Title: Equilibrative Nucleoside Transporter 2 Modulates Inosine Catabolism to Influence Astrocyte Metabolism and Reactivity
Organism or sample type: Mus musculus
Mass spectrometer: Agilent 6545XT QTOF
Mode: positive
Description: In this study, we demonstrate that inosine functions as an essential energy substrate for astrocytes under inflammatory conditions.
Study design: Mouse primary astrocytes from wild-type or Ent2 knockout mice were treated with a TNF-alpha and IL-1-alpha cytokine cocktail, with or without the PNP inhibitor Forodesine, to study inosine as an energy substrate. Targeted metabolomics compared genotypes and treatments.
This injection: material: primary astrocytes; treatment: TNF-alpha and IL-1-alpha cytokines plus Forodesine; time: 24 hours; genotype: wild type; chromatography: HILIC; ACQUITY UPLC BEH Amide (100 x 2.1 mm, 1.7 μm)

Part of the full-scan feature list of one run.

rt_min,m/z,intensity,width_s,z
8.11,954.740,4.0e2,9,-
8.12,714.812,9.6e2,12,-
8.12,714.560,8.6e2,17,3
8.12,952.188,5.0e2,13,-
8.12,714.978,4.9e2,14,-
8.12,84.045,3.7e2,7,-
8.12,425.362,3.5e2,11,-
8.12,952.410,1.4e3,20,-
8.12,779.885,8.7e2,10,-
8.12,857.270,5.8e2,31,-
8.12,781.608,4.5e2,16,-
8.12,1071.963,2.8e2,5,-
8.12,413.264,2.8e2,6,-
8.12,121.040,2.6e2,4,-
8.13,1071.460,5.6e2,14,-
8.13,954.852,5.2e2,19,-
8.13,391.284,2.6e2,7,-
8.14,857.371,8.0e2,20,-
8.14,952.967,7.6e2,23,-
8.14,953.079,5.2e2,25,-
8.14,147.169,2.9e2,4,-
8.15,108.044,3.0e2,6,-
8.16,1071.836,4.1e2,14,-
8.16,152.070,3.5e2,7,-
8.17,124.076,4.6e2,45,-
8.17,212.095,4.5e2,77,-
8.17,910.273,4.1e2,6,-
8.17,183.102,3.4e2,7,-
8.17,182.081,3.3e2,12,-
8.17,121.064,3.7e2,4,-
8.17,137.097,3.2e2,6,-
8.17,123.055,2.9e2,11,-
8.18,779.338,1.0e3,16,-
8.18,910.053,4.9e2,7,-
8.18,819.150,3.6e2,3,-
8.18,125.071,3.4e2,6,-
8.18,375.098,2.7e2,13,-
8.19,857.771,6.2e2,19,-
8.19,909.941,5.6e2,7,-
8.19,910.163,5.1e2,7,-
8.19,781.788,4.3e2,6,-
8.19,116.071,4.2e2,72,-
8.19,156.961,2.8e2,4,-
8.20,156.139,3.6e2,11,-
8.21,953.194,3.4e2,3,-
8.22,955.075,6.8e2,23,-
8.22,781.518,4.5e2,16,-
8.22,315.239,2.5e2,5,-
8.23,94.065,2.7e2,3,-
8.24,108.080,3.2e2,4,-
8.24,119.087,3.2e2,21,-
8.25,142.122,2.7e2,3,-
8.26,112.076,3.6e2,25,-
8.26,70.066,3.4e2,12,-
8.27,320.873,3.1e2,18,-
8.27,235.060,2.7e2,10,-
8.28,183.102,3.2e2,3,-
8.31,195.138,3.1e2,18,-
8.31,413.264,2.6e2,2,-
8.31,143.154,2.4e2,3,-
8.32,902.203,4.3e2,10,-
8.32,827.019,4.3e2,17,-
8.32,73.085,3.1e2,6,-
8.32,152.070,3.6e2,31,-
8.35,251.982,3.7e2,12,-
8.36,991.921,6.4e2,14,-
8.36,901.746,4.5e2,9,-
8.36,763.324,3.9e2,7,-
8.37,200.094,9.5e2,60,-
8.37,902.294,4.4e2,10,-
8.37,55.054,4.0e2,16,-
8.37,121.064,2.8e2,6,-
8.38,902.111,6.5e2,11,-
8.38,826.853,6.4e2,13,-
8.38,992.321,5.5e2,15,-
8.38,111.044,2.5e2,3,-
8.39,992.020,9.0e2,11,-
8.39,250.987,4.2e2,55,-
8.40,901.930,6.9e2,16,-
8.40,992.120,6.6e2,12,-
8.40,826.768,5.4e2,10,-
8.40,708.944,5.1e2,3,-
8.40,109.064,4.9e2,10,-
8.40,992.424,3.5e2,9,-
8.40,826.937,3.5e2,7,-
8.41,763.249,4.1e2,7,-
8.42,763.404,5.7e2,7,-
8.42,108.044,3.0e2,6,-
8.44,156.139,3.9e2,15,-
8.44,125.071,3.7e2,18,-
8.44,425.362,3.7e2,20,-
8.45,84.045,4.5e2,53,-
8.45,182.081,3.5e2,5,-
8.45,661.686,3.0e2,5,-
8.46,137.097,4.0e2,13,-
8.46,195.122,3.3e2,12,-
8.47,992.219,6.0e2,5,-
8.47,991.821,4.1e2,15,-
8.48,115.076,3.6e2,10,-
8.49,436.088,2.6e2,5,-
8.51,902.019,6.7e2,14,-
8.51,447.344,2.7e2,4,-
8.51,123.055,2.6e2,4,-
8.52,111.080,5.4e2,38,-
8.53,320.873,2.9e2,7,-
8.55,901.837,7.0e2,17,-
8.55,119.087,3.8e2,23,-
8.57,337.141,2.7e2,2,-
8.57,141.092,2.6e2,4,-
8.57,391.284,2.5e2,5,-
8.59,182.081,3.5e2,8,-
8.59,413.264,2.6e2,4,-
8.61,55.054,3.8e2,33,-
8.61,902.019,3.7e2,3,-
8.62,195.122,3.8e2,13,-
8.62,142.122,3.3e2,11,-
8.62,223.045,3.0e2,2,-
8.63,136.062,4.3e2,39,-
8.64,183.102,3.1e2,7,-
8.65,113.109,4.3e2,15,-
8.65,153.138,4.1e2,4,-
8.65,337.141,3.1e2,3,-
8.65,121.040,2.9e2,8,-
8.66,115.076,3.7e2,7,-
8.67,391.283,2.9e2,10,-
8.67,98.060,2.8e2,5,-
8.68,70.066,4.5e2,23,-
8.68,143.154,2.9e2,7,-
8.69,992.017,4.0e2,3,-
8.69,125.071,3.3e2,3,-
8.70,263.145,8.5e2,21,-
8.70,109.065,4.9e2,9,-
8.70,156.961,3.5e2,21,-
8.71,129.102,3.8e2,6,-
8.71,251.982,2.9e2,5,-
8.72,223.045,3.4e2,2,-
8.72,111.044,3.0e2,7,-
8.72,175.119,2.8e2,4,-
8.72,114.092,4.5e2,8,-
8.72,183.102,3.2e2,8,-
8.73,174.160,1.1e3,15,-
8.73,707.262,5.2e2,19,-
8.73,100.076,5.1e2,49,-
8.73,105.103,3.6e2,7,-
8.73,108.044,3.1e2,3,-
8.74,86.060,1.1e3,115,-
8.75,400.649,6.4e2,11,-
8.75,157.134,3.2e2,5,-
8.76,112.076,5.1e2,17,-
8.76,375.097,3.2e2,14,-
8.77,177.094,3.4e2,7,-
8.81,125.071,3.6e2,3,-
8.82,223.045,2.9e2,7,-
8.82,98.060,2.9e2,8,-
8.82,98.975,3.6e2,19,-
8.83,251.981,3.2e2,7,-
8.83,121.040,3.0e2,5,-
8.84,130.142,3.4e2,18,-
8.84,85.065,2.9e2,6,-
8.85,137.097,3.4e2,14,-
8.85,375.098,3.1e2,5,-
8.85,202.105,2.5e2,5,-
8.87,109.065,4.9e2,8,-
8.87,156.961,3.9e2,12,-
8.87,94.065,2.9e2,8,-
8.88,113.109,3.0e2,5,-
8.90,275.208,7.9e2,9,-
8.90,129.102,3.2e2,8,-
8.92,425.362,2.7e2,4,-
8.94,77.038,5.9e2,220,-
8.94,115.076,3.5e2,9,-
8.96,320.873,2.7e2,5,-
8.97,138.951,3.4e2,27,-
8.99,108.080,3.2e2,6,-
8.99,123.117,2.5e2,4,-
9.01,119.087,4.0e2,24,-
9.02,152.070,3.9e2,19,-
9.02,137.097,3.2e2,3,-
9.02,70.066,3.0e2,7,-
9.03,143.154,3.3e2,3,-
9.03,165.054,2.7e2,5,-
9.05,111.080,5.6e2,36,-
9.05,183.101,3.0e2,7,-
9.06,129.102,3.0e2,17,-
9.06,337.141,2.9e2,4,-
9.07,109.064,5.0e2,5,-
9.07,107.086,3.4e2,37,-
9.09,330.232,9.5e2,43,-
9.10,108.080,2.7e2,5,-
9.11,252.163,8.5e2,8,-
9.12,165.054,3.2e2,4,-
9.12,137.097,3.7e2,8,-
9.13,551.326,3.5e2,20,-
9.14,195.138,3.5e2,6,-
9.14,98.975,3.0e2,17,-
9.15,55.054,3.9e2,11,-
9.15,413.264,2.9e2,7,-
9.15,411.674,2.6e2,6,-
9.15,153.138,2.5e2,6,-
9.17,138.951,2.8e2,7,-
